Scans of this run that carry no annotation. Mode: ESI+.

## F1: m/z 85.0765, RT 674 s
# STRONG (above 10% of base peak)
85.0765; 57.0536; 57.0341; 68.0501; 55.9933; 75.9465

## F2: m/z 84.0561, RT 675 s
# STRONG (above 10% of base peak)
84.0562; 56.0501

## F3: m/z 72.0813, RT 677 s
# STRONG (above 10% of base peak)
72.0814; 55.0549; 57.0580
# WEAK (below 10%)
53.0393

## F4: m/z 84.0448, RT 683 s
# STRONG (above 10% of base peak)
84.0449; 56.0501
# WEAK (below 10%)
62.9899; 53.9568

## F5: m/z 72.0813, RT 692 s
# STRONG (above 10% of base peak)
72.0814; 55.0549; 57.0580
# WEAK (below 10%)
53.0393; 56.0502

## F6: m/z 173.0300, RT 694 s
# STRONG (above 10% of base peak)
122.0195; 150.0143; 99.0037; 132.0037; 97.0080
# WEAK (below 10%)
60.9871; 78.9976; 80.9932; 173.0301; 145.0353; 104.0090; 90.9037

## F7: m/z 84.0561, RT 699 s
# STRONG (above 10% of base peak)
84.0561; 56.0501
# WEAK (below 10%)
79.9202; 72.0673

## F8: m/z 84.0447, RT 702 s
# STRONG (above 10% of base peak)
84.0450; 56.0502

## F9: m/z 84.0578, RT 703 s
# STRONG (above 10% of base peak)
84.0562; 56.0502
# WEAK (below 10%)
67.0355; 67.0298

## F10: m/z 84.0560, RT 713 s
# STRONG (above 10% of base peak)
84.0562; 56.0502
# WEAK (below 10%)
53.0384; 75.0060

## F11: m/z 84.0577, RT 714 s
# STRONG (above 10% of base peak)
84.0562; 56.0502
# WEAK (below 10%)
67.0297; 66.0829; 60.0907

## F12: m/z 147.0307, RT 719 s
# STRONG (above 10% of base peak)
124.0151; 123.9645; 64.9279; 97.0080; 147.0309; 78.9976
# WEAK (below 10%)
60.9871; 142.0255; 119.0858; 122.0193; 91.0547; 99.0038; 105.9541

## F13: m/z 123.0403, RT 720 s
# STRONG (above 10% of base peak)
56.9655; 79.0184; 100.0248; 70.0132; 118.0352
# WEAK (below 10%)
91.0280; 82.0143; 82.0229; 68.0122; 81.0704; 88.0238; 123.0406; 95.0496; 80.0500; 58.9615; 67.0548; 80.0164; 81.0453; 79.0549

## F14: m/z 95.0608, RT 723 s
# STRONG (above 10% of base peak)
72.0285; 63.0233
# WEAK (below 10%)
81.0338; 84.0119

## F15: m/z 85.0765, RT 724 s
# STRONG (above 10% of base peak)
85.0765; 68.0501; 57.0535
# WEAK (below 10%)
60.9565; 51.9303

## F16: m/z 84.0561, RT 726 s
# STRONG (above 10% of base peak)
84.0562; 56.0502
# WEAK (below 10%)
59.0398

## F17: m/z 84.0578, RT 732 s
# STRONG (above 10% of base peak)
84.0562; 56.0502
# WEAK (below 10%)
58.0242; 61.9410

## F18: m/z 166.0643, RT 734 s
# STRONG (above 10% of base peak)
142.9670; 83.9304; 102.0223; 119.9511; 120.0327; 101.9408
# WEAK (below 10%)
125.0382; 84.0119; 85.9461; 120.0810; 67.9355; 103.9563; 143.0486; 102.9486; 124.0872; 101.0255; 103.0545; 84.9381; 56.9654; 124.9565; 100.0248

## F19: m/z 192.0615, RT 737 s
# STRONG (above 10% of base peak)
128.0194; 100.0248; 105.0036; 86.9932; 68.9828; 151.0353; 82.0144; 146.0299; 110.0090
# WEAK (below 10%)
118.0351; 68.9433; 123.0140; 68.9527; 123.0404; 123.9645

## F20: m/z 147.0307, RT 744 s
# STRONG (above 10% of base peak)
124.0151; 123.9645; 64.9279; 97.0080; 147.0309; 60.9872; 142.0255; 78.9976
# WEAK (below 10%)
122.0194; 99.0037; 105.9541; 106.0047; 120.0238

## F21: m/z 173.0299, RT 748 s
# STRONG (above 10% of base peak)
122.0195; 150.0143; 99.0037; 132.0037; 60.9872; 80.9933
# WEAK (below 10%)
97.0081; 173.0302; 78.9976; 104.0090; 145.0352; 90.9037; 149.9406

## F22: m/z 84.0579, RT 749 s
# STRONG (above 10% of base peak)
84.0562; 56.0501

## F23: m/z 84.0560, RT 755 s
# STRONG (above 10% of base peak)
84.0562; 56.0502
# WEAK (below 10%)
57.0342; 65.0430

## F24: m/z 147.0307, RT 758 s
# STRONG (above 10% of base peak)
124.0152; 64.9279; 123.9645; 147.0309; 97.0081; 60.9871; 78.9976
# WEAK (below 10%)
142.0255; 122.0194; 99.0036

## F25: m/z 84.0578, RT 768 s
# STRONG (above 10% of base peak)
84.0562; 56.0501
# WEAK (below 10%)
70.9673; 67.0297; 53.0800

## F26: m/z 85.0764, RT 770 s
# STRONG (above 10% of base peak)
85.0765; 57.0535; 68.0502

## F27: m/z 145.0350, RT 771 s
# STRONG (above 10% of base peak)
122.0195; 121.9664; 62.9297; 97.0080; 78.9976; 60.9871; 145.0352
# WEAK (below 10%)
120.0238; 104.0090; 99.0037; 75.0267; 103.9560; 93.0372; 140.0299

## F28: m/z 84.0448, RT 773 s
# STRONG (above 10% of base peak)
84.0449; 56.0501
# WEAK (below 10%)
57.0341

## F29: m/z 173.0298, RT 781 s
# STRONG (above 10% of base peak)
122.0194; 150.0142; 99.0037; 132.0037; 173.0301; 97.0080; 145.0351
# WEAK (below 10%)
60.9871; 80.9932; 78.9976; 104.0089; 90.9036; 149.9403

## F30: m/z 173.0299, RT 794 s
# STRONG (above 10% of base peak)
122.0195; 150.0142; 99.0037; 132.0037; 173.0301; 97.0080; 145.0352
# WEAK (below 10%)
60.9871; 80.9932; 78.9976; 104.0090; 90.9037

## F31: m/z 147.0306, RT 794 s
# STRONG (above 10% of base peak)
124.0151; 123.9646; 97.0081; 64.9279; 147.0309; 78.9977
# WEAK (below 10%)
142.0255; 60.9871; 122.0196; 99.0037; 120.0238

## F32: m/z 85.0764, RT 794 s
# STRONG (above 10% of base peak)
85.0766; 68.0502; 58.0658
# WEAK (below 10%)
57.0535; 67.9015

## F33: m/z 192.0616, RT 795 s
# STRONG (above 10% of base peak)
128.0194; 100.0248; 105.0036; 86.9932; 68.9828; 151.0353; 146.0298; 82.0143; 110.0090; 118.0351
# WEAK (below 10%)
68.9433; 123.0405; 55.0550; 68.9527; 123.0140; 123.9646; 141.0397; 160.0825; 119.0493; 171.0891

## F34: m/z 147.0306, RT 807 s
# STRONG (above 10% of base peak)
124.0151; 64.9279; 123.9645; 97.0080; 147.0309; 78.9976; 60.9871; 142.0254
# WEAK (below 10%)
122.0194; 56.0582; 65.0062; 99.0039

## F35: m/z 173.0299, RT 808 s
# STRONG (above 10% of base peak)
122.0195; 150.0143; 99.0037; 132.0037; 173.0302; 97.0080; 145.0352
# WEAK (below 10%)
60.9871; 78.9976; 80.9933; 104.0090; 90.9038; 149.9404

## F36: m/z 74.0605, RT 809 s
# STRONG (above 10% of base peak)
74.0607; 56.0501
# WEAK (below 10%)
57.0341; 72.0985; 60.0581; 62.9538

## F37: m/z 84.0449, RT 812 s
# STRONG (above 10% of base peak)
84.0450; 56.0502
# WEAK (below 10%)
57.0535; 68.8897; 61.0329

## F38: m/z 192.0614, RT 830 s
# STRONG (above 10% of base peak)
128.0195; 100.0248; 86.9932; 105.0036; 151.0353; 68.9828; 146.0299; 82.0144; 118.0352; 110.0090
# WEAK (below 10%)
68.9527; 68.9433; 123.0405; 123.0140; 123.9644

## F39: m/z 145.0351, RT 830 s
# STRONG (above 10% of base peak)
121.9664; 62.9297; 122.0195; 97.0081; 78.9976; 60.9871; 145.0353; 93.0372
# WEAK (below 10%)
103.9560; 75.0267; 120.0240; 99.0038; 105.0703; 140.0298; 104.0091

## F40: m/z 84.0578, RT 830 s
# STRONG (above 10% of base peak)
56.0502; 84.0562
# WEAK (below 10%)
57.0536

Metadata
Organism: Arabidopsis thaliana
Instrument: Q Exactive
Method: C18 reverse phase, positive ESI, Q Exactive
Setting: far-red enriched light
Treatment: wounding
Genotype: wild type (Col)
Extract: methanol-water (1:1)
Time: 3 h after wounding
Material: leaves
Dataset: Athaliana WT mutant 0-6h positive mode
Accession: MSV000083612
